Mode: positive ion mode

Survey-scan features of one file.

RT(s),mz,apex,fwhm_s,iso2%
341,100.509,1.2e1,11,-
341,145.923,1.0e1,5,-
342,111.529,7.1e0,4,-
343,110.024,4.4e1,5,-
345,128.959,5.2e1,7,-
345,114.967,8.7e0,6,-
345,147.046,6.1e0,5,-
346,148.970,7.1e0,4,-
346,116.965,3.0e0,4,-
346,115.968,9.1e0,4,-
347,185.981,6.1e0,5,-
347,100.005,5.4e0,5,-
347,151.950,1.2e1,5,-
348,171.993,2.9e1,5,-
348,182.968,2.1e1,4,-
349,101.049,1.2e1,5,-
349,139.979,1.5e1,5,-
349,115.978,7.1e0,5,-
351,111.519,1.1e1,6,-
352,159.966,2.4e1,4,-
352,112.969,1.2e1,3,-
353,172.984,1.2e1,5,-
353,194.973,3.0e0,5,-
353,114.971,1.1e1,5,-
354,154.996,2.4e1,4,-
356,831.211,8.1e0,6,-
356,234.933,7.1e0,5,-
356,151.960,1.6e1,4,-
357,100.512,2.2e1,6,-
357,119.049,7.1e0,6,-
357,185.119,6.1e0,4,-
357,144.992,4.1e0,5,-
358,157.999,3.2e1,5,-
359,110.017,3.1e1,6,-
359,101.010,5.1e0,4,-
359,159.975,2.1e1,6,-
359,113.019,1.2e1,9,-
359,241.887,9.4e0,4,-
360,184.988,2.2e1,6,-
360,221.046,6.1e0,6,-
362,159.970,2.2e1,3,-
362,169.974,1.8e1,4,-
362,1461.397,8.9e0,6,-
363,113.966,5.2e1,14,-
363,469.092,1.3e1,4,-
363,114.968,9.1e0,5,-
363,102.010,7.8e0,7,-
363,112.514,7.8e0,4,-
363,474.217,2.5e1,4,-
363,151.957,8.1e0,5,-
363,102.106,5.1e0,4,-
364,434.248,4.5e1,3,-
364,145.924,8.1e0,4,-
365,199.998,1.7e1,5,-
366,775.186,9.4e0,3,-
366,101.054,8.1e0,6,-
366,238.943,5.0e0,4,-
367,110.018,3.7e1,5,-
368,102.016,1.1e1,6,-
369,186.959,8.7e1,9,-
370,110.022,4.0e1,13,-
370,141.956,4.9e1,4,-
371,111.517,1.5e1,5,-
371,101.042,1.0e1,3,-
371,113.964,3.7e1,7,-
371,113.024,8.1e0,6,-
372,102.013,1.6e1,5,-
372,143.960,1.2e1,5,-
372,112.019,4.9e1,7,-
373,130.009,1.7e1,2,-
373,342.302,1.3e1,4,-
373,101.045,1.1e1,4,-
374,147.054,6.1e0,4,-
374,126.963,1.0e1,7,-
375,149.962,2.3e1,3,-
375,115.958,8.1e0,4,-
375,101.085,5.1e0,4,-
376,475.213,2.6e1,3,-
376,303.866,1.2e1,4,-
376,482.335,9.1e0,4,-
376,143.036,6.1e0,6,-
377,179.170,8.2e0,5,-
377,141.964,5.7e1,4,-
377,197.082,4.1e0,5,-
378,156.972,2.3e1,5,-
378,113.969,4.6e1,3,-
380,144.976,7.1e0,3,-
380,714.277,1.9e1,4,-
380,100.513,1.3e1,4,-
381,143.050,6.1e0,4,-
382,128.957,4.5e1,4,-
382,140.986,9.1e0,3,-
383,156.975,2.4e1,4,-
383,119.056,7.5e0,7,-
383,186.010,4.1e0,4,-
383,473.199,1.4e1,4,-
383,224.005,1.3e1,3,-
384,184.992,1.5e1,4,-
385,139.992,1.0e1,5,-
385,391.234,5.1e0,5,-
